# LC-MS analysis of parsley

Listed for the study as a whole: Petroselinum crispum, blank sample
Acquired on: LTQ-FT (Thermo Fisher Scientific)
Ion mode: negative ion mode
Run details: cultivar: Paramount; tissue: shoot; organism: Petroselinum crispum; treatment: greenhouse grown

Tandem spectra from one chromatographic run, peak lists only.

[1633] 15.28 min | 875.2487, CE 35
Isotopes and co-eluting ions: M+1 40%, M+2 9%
# major (>10%)
645.0035 / 647.8020 / 683.1677 / 777.3372
# minor (<10%)
458.8372 / 639.9311

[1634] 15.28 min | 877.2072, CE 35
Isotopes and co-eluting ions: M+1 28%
# major (>10%)
645.3549 / 646.2177 / 647.3721 / 685.1599 / 732.2075 / 773.2221 / 779.4237 / 785.9523

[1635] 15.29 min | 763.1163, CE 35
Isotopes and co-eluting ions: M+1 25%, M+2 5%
# major (>10%)
421.1949 / 422.1073 / 456.9349 / 660.8294 / 664.2393 / 675.2959

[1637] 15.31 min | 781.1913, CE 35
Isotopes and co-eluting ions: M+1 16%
# major (>10%)
438.9436 / 588.9742
# minor (<10%)
335.0303 / 645.1277

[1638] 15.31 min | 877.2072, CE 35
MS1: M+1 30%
# major (>10%)
567.9894 / 647.2484 / 685.2877 / 777.1891 / 779.5062

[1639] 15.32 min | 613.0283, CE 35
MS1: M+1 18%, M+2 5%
# major (>10%)
421.0925
# minor (<10%)
403.0337

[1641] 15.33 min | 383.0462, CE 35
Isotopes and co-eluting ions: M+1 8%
# major (>10%)
191.2268 / 276.9079 / 338.9327 / 341.1848 / 365.0395
# minor (<10%)
179.2112 / 207.0397 / 259.2143 / 301.0989 / 321.0880 / 347.2266 / 352.9328 / 358.0842

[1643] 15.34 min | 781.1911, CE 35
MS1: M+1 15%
# major (>10%)
438.9837 / 545.6494 / 589.0865 / 645.2134 / 683.2141
# minor (<10%)
316.7328 / 586.8194 / 606.9848 / 623.6838

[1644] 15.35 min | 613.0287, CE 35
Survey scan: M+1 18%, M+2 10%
# major (>10%)
421.0129
# minor (<10%)
402.9203

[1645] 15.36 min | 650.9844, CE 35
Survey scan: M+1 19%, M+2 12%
# major (>10%)
458.9555

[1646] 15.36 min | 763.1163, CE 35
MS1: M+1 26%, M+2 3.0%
# major (>10%)
378.2610 / 421.4627 / 430.9374 / 535.0509 / 572.2281 / 660.2311 / 660.8995 / 664.1774 / 675.2191 / 701.9146

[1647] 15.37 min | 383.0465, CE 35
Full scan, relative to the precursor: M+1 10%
# major (>10%)
125.1053 / 191.0634 / 220.9188 / 241.1140 / 251.2429 / 295.2589 / 321.3394 / 323.1925 / 336.9202 / 341.1710 / 347.0853 / 352.6932 / 364.7984
# minor (<10%)
192.9770

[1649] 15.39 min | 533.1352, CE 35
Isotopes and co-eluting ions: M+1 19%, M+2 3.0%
# major (>10%)
191.0839

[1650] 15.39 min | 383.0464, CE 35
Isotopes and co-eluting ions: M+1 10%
# major (>10%)
191.1119 / 323.1613 / 338.9462 / 341.0852 / 364.8930
# minor (<10%)
237.1603 / 353.1460

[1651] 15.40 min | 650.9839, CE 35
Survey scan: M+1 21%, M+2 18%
# major (>10%)
459.0084

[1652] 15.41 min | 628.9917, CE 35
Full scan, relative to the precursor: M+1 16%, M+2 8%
# major (>10%)
437.0596
# minor (<10%)
332.9870

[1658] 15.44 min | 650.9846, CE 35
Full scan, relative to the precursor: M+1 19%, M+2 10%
# major (>10%)
459.0022

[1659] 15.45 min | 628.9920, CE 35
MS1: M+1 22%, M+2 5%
# major (>10%)
437.0436
# minor (<10%)
332.9680 / 402.9291 / 419.0638 / 513.0992

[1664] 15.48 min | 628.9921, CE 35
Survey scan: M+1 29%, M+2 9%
# major (>10%)
436.9869
# minor (<10%)
332.9105 / 403.1780 / 585.3493

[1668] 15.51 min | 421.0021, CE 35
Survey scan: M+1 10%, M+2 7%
# major (>10%)
190.9751

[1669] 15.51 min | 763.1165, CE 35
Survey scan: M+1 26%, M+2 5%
# major (>10%)
259.0173 / 421.1523 / 466.3026 / 571.2159 / 662.5286 / 664.2244 / 685.1742
# minor (<10%)
273.3275 / 663.2834

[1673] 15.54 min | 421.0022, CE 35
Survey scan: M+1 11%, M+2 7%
# major (>10%)
191.0081

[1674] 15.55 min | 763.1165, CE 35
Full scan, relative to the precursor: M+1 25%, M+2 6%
# major (>10%)
273.0560 / 421.0544 / 663.0655
# minor (<10%)
403.0688 / 570.1340 / 572.9794 / 627.3393 / 661.8909 / 665.6147

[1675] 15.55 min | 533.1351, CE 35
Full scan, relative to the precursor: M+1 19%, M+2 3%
# major (>10%)
191.2004 / 192.1257 / 341.8519 / 386.0958 / 436.0012
# minor (<10%)
195.9660 / 234.1942 / 252.1991 / 297.8103 / 323.2864 / 468.9630 / 488.3715 / 515.3615 / 516.0527

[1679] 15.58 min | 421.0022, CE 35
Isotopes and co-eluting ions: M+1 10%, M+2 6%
# major (>10%)
191.0056

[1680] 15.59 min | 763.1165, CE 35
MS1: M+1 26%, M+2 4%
# major (>10%)
421.0591 / 532.9208 / 570.2260 / 570.9080 / 640.1917 / 662.2921
# minor (<10%)
317.0983 / 403.1027 / 420.2119 / 541.9406 / 665.2352

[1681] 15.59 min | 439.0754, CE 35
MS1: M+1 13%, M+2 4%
# major (>10%)
230.8441 / 246.9257 / 317.2624 / 333.8840 / 335.0605 / 421.0113
# minor (<10%)
191.0944 / 229.9947 / 241.0603 / 277.2554 / 291.0643 / 332.9411 / 341.3930 / 419.8217

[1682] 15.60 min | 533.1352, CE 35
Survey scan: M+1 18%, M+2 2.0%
# major (>10%)
191.0488 / 192.0678 / 341.7874 / 435.9222 / 516.2144
# minor (<10%)
238.0000 / 487.7973 / 490.1043 / 516.9184

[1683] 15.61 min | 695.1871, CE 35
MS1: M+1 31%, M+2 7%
# major (>10%)
502.9795 / 524.0547
# minor (<10%)
352.8412 / 502.0045 / 505.3411 / 559.1837 / 597.0615 / 631.0347

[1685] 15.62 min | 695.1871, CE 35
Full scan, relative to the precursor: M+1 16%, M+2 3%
# major (>10%)
344.1104 / 352.9199 / 463.2758 / 465.0518 / 476.1447 / 502.0464 / 502.7749 / 503.3817 / 596.9399

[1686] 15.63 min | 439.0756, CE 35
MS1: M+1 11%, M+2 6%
# major (>10%)
191.0349 / 229.1289 / 230.9336 / 259.0294 / 277.2344 / 315.0462 / 317.0306 / 332.8054 / 333.9062 / 334.8846 / 341.2524 / 403.2422 / 419.7666 / 421.0247

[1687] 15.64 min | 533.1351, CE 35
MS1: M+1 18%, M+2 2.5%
# major (>10%)
191.1616 / 192.0277 / 253.9883 / 341.7707 / 435.8812 / 516.7462

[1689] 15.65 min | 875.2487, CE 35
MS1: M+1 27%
# major (>10%)
645.3097 / 776.6198
# minor (<10%)
683.0846

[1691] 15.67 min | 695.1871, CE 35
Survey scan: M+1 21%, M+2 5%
# major (>10%)
502.9583 / 515.3096 / 596.8262
# minor (<10%)
464.3442 / 489.4639 / 528.8163 / 595.8847

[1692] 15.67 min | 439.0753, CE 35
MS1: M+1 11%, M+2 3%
# major (>10%)
191.1249 / 228.9621 / 231.0100 / 332.9432 / 334.2367 / 334.9969 / 420.9779
# minor (<10%)
189.1939 / 230.2721 / 247.1246 / 315.9985 / 317.0255 / 341.0995 / 378.8416

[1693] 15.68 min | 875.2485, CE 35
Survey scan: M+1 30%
# major (>10%)
375.3461 / 645.3248 / 777.3742

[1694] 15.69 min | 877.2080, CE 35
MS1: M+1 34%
# major (>10%)
647.3889 / 685.2278
# minor (<10%)
535.1015

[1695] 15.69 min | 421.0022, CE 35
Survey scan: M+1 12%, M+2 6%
# major (>10%)
190.9768 / 192.0759
# minor (<10%)
402.9812 / 404.0191

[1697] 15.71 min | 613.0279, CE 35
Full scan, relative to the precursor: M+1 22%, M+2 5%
# major (>10%)
421.0374

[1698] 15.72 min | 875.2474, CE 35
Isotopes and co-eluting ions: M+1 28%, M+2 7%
# major (>10%)
592.8543 / 645.2589 / 701.3992

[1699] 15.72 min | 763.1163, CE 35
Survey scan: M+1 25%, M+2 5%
# major (>10%)
247.9986 / 421.0876 / 422.0349 / 473.9530 / 571.9051 / 626.9473 / 659.8683 / 675.4539

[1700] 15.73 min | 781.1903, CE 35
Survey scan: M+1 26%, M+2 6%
# major (>10%)
334.9752 / 436.8972 / 439.0507 / 551.2188 / 588.8590
# minor (<10%)
316.9949 / 420.6815 / 600.7513 / 645.3945 / 682.4642

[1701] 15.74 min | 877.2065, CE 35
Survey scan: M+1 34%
# major (>10%)
492.9468 / 619.6502 / 647.2144 / 685.2301

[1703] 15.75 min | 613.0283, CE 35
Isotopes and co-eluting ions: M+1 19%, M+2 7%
# major (>10%)
421.0812
# minor (<10%)
402.9778

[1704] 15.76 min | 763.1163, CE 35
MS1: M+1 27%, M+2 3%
# major (>10%)
421.0549 / 527.7202 / 664.0959 / 733.8443

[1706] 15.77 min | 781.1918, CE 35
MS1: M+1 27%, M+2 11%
# major (>10%)
316.9351 / 335.1652 / 438.9832 / 588.7739
# minor (<10%)
231.0780 / 333.1932 / 403.1920 / 437.2010 / 469.9995 / 587.0261 / 589.5341 / 645.5411 / 720.1707

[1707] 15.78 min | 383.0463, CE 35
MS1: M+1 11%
# major (>10%)
159.0844 / 190.9688 / 225.9665 / 310.9647 / 323.0130 / 338.7393 / 341.0675 / 365.2792
# minor (<10%)
161.1814 / 248.8602 / 267.0622 / 297.1150 / 351.2079

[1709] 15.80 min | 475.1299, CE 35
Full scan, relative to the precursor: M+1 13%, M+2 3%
# major (>10%)
370.9024 / 412.8885 / 456.9877
# minor (<10%)
340.9822 / 385.2120 / 394.9662

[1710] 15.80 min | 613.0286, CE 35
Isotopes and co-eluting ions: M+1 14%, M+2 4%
# major (>10%)
421.0233
# minor (<10%)
403.0264

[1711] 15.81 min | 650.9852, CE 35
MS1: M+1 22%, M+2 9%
# major (>10%)
458.9185

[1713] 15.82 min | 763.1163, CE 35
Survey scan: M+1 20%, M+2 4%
# major (>10%)
403.0640 / 421.1013 / 422.2649 / 474.2768 / 558.7080 / 569.9132 / 572.3112 / 649.3209 / 666.2650 / 675.5391

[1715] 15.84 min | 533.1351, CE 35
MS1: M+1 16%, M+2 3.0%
# major (>10%)
191.0730

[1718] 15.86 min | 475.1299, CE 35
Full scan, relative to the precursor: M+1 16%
# major (>10%)
371.0675 / 413.0560 / 456.8161
# minor (<10%)
341.0814 / 385.0463 / 394.9508

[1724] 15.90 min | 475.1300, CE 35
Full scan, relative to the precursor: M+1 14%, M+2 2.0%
# major (>10%)
371.1172 / 413.0011 / 456.9154
# minor (<10%)
324.8116 / 341.1143 / 385.2014 / 386.9843 / 415.0768 / 438.9419

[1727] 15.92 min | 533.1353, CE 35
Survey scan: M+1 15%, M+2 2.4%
# major (>10%)
191.1523

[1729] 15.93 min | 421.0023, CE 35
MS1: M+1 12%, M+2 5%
# major (>10%)
190.9527
# minor (<10%)
403.0296

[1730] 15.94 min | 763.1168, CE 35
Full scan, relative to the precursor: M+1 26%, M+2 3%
# major (>10%)
403.1511 / 418.7559 / 421.0659 / 571.2270
# minor (<10%)
358.8905 / 542.4409 / 672.9114

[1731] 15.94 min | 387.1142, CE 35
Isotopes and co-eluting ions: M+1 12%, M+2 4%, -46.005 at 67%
# major (>10%)
341.2259

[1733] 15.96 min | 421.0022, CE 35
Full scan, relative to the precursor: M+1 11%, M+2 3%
# major (>10%)
191.0088
# minor (<10%)
403.0661

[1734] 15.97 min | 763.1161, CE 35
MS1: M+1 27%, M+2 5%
# major (>10%)
254.8575 / 259.0840 / 377.2963 / 421.0317 / 533.1949 / 591.2943
# minor (<10%)
227.2104 / 317.0818 / 403.2029 / 496.8383 / 512.9849 / 572.0793 / 627.0451

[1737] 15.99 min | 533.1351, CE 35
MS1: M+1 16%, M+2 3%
# major (>10%)
191.0493 / 192.1298 / 342.0119 / 435.8734
# minor (<10%)
324.1570 / 399.9180

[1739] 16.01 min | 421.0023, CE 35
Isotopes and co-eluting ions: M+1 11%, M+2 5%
# major (>10%)
190.9894
# minor (<10%)
402.8902

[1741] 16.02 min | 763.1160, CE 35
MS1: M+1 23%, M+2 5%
# major (>10%)
421.0538 / 591.1956
# minor (<10%)
259.0938 / 273.0504

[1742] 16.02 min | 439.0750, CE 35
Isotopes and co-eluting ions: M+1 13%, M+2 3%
# major (>10%)
190.9745 / 259.0873 / 305.0948 / 335.0569 / 340.9926 / 376.9960 / 420.9873
# minor (<10%)
230.7979 / 349.1981 / 395.1854

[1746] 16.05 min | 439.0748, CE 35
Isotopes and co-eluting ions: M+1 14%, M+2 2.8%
# major (>10%)
191.0530 / 230.7887 / 259.0390 / 305.0840 / 308.1090 / 334.9079 / 341.2572 / 376.9662 / 379.1545 / 402.9937 / 421.1393
# minor (<10%)
228.9846 / 296.8958 / 350.3548

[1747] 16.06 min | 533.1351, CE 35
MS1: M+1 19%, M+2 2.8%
# major (>10%)
191.0034 / 192.1643 / 341.9037 / 436.0280 / 490.2236
# minor (<10%)
179.2212 / 323.8815 / 428.8336

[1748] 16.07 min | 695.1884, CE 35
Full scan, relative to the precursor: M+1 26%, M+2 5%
# major (>10%)
322.9230 / 353.0289 / 382.8295 / 427.0645 / 465.0407 / 475.0882 / 502.8076 / 515.0663 / 520.9919 / 523.8511 / 596.9076 / 622.8504 / 631.0347 / 635.3578

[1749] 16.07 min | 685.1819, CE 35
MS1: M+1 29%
# major (>10%)
521.1599 / 581.2580 / 625.1854 / 667.0286
# minor (<10%)
303.0528 / 321.0858 / 343.0419 / 345.0822 / 363.1758 / 539.0479

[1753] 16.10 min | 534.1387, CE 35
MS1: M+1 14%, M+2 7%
# major (>10%)
190.9905 / 192.1025 / 342.1524 / 435.9512
# minor (<10%)
422.9882 / 427.7369 / 490.5448

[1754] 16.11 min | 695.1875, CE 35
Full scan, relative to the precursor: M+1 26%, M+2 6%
# major (>10%)
353.1207 / 502.4692 / 503.1141 / 505.1643 / 566.2709 / 590.8347 / 596.5284 / 597.2687 / 651.1912
# minor (<10%)
351.0709 / 631.1118 / 676.9026

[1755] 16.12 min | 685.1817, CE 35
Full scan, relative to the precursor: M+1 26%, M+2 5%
# major (>10%)
521.3182 / 581.2608 / 625.0468 / 666.5951 / 667.2474
# minor (<10%)
303.1143 / 321.1014 / 342.8847 / 344.9581 / 520.6431 / 539.1545

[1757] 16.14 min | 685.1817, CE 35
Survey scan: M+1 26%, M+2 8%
# major (>10%)
521.1747 / 581.1816 / 625.2647 / 667.1635
# minor (<10%)
321.0589 / 342.9648 / 345.0624 / 362.9680 / 539.0734

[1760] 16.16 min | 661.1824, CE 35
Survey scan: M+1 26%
# major (>10%)
471.1458 / 513.1879 / 567.2095 / 585.2158 / 601.1945 / 619.2774 / 629.2372 / 643.2836
# minor (<10%)
411.1449 / 453.1767

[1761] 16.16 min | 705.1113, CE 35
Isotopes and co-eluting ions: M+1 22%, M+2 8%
# major (>10%)
345.0809 / 362.9267 / 512.9702 / 645.3597
# minor (<10%)
254.9098 / 259.1515 / 359.9282 / 511.9128 / 685.6478 / 686.8257

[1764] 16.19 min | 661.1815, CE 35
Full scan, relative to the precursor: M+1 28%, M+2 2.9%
# major (>10%)
471.2517 / 513.1672 / 567.2527 / 585.1735 / 601.2402 / 619.2881 / 629.2141 / 643.1411
# minor (<10%)
411.0987 / 435.2093 / 453.1231

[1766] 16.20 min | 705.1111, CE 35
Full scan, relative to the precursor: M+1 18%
# major (>10%)
258.8210 / 302.9455 / 362.9500 / 475.2320 / 482.9716 / 512.9487
# minor (<10%)
223.2530 / 361.9282 / 511.9904 / 570.6201 / 607.4907 / 684.8119

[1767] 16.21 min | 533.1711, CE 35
# major (>10%)
191.0589

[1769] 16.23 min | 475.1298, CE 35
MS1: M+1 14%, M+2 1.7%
# major (>10%)
132.9588 / 341.2994 / 370.9081 / 385.1281 / 413.0288 / 430.0690 / 431.0544 / 455.8725 / 456.8983
# minor (<10%)
192.1950 / 313.0229 / 326.7892 / 432.4892

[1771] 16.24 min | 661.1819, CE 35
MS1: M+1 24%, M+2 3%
# major (>10%)
471.2026 / 513.1852 / 585.2507 / 629.2613 / 643.2517
# minor (<10%)
393.0565 / 453.0969 / 495.2594 / 567.2817 / 601.3585 / 619.2495

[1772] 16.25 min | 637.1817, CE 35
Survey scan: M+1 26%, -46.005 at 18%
# major (>10%)
190.7894 / 295.3591 / 323.1624 / 427.3202 / 445.0625 / 463.1672 / 503.1048 / 539.3817
# minor (<10%)
293.9898

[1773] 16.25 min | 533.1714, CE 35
# major (>10%)
191.1235

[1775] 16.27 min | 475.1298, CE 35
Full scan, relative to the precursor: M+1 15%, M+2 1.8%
# major (>10%)
133.0170 / 341.0741 / 385.0330 / 413.1444 / 438.9424 / 456.6511 / 457.2673
# minor (<10%)
222.9422 / 326.7029 / 371.1275

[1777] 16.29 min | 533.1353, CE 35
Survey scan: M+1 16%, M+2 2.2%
# major (>10%)
191.0967

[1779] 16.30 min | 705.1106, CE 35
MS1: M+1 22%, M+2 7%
# major (>10%)
259.2310 / 362.8866 / 513.1462
# minor (<10%)
228.9969 / 241.1330 / 344.8550 / 511.9296 / 612.5432 / 684.9366

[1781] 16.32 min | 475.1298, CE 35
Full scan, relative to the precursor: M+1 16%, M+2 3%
# major (>10%)
133.0994 / 295.3442 / 341.1748 / 371.0436 / 385.1696 / 394.9560 / 412.9575 / 456.8892
# minor (<10%)
191.2296 / 342.0504 / 388.8245 / 459.5331

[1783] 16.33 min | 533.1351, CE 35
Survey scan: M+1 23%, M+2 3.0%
# major (>10%)
191.0224

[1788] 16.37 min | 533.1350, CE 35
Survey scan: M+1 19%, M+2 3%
# major (>10%)
191.0448

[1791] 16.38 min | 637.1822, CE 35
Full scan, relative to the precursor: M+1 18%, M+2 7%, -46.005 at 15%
# major (>10%)
295.2456 / 444.9404 / 475.3331 / 499.2993 / 503.1085 / 504.1469 / 539.5703 / 550.1911 / 590.9154 / 619.3451

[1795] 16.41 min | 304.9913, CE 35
# major (>10%)
132.9575 / 244.9587
# minor (<10%)
114.9212

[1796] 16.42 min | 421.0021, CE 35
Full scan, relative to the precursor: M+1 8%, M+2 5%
# major (>10%)
190.9604
# minor (<10%)
317.0517 / 402.7661

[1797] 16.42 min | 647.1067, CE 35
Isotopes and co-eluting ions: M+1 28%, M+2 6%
# major (>10%)
244.9845 / 265.2465 / 283.1553 / 304.9209 / 397.1556 / 415.1566 / 513.0519 / 514.3340 / 529.4206 / 569.2764 / 585.5983 / 587.3013 / 605.2905 / 615.1698
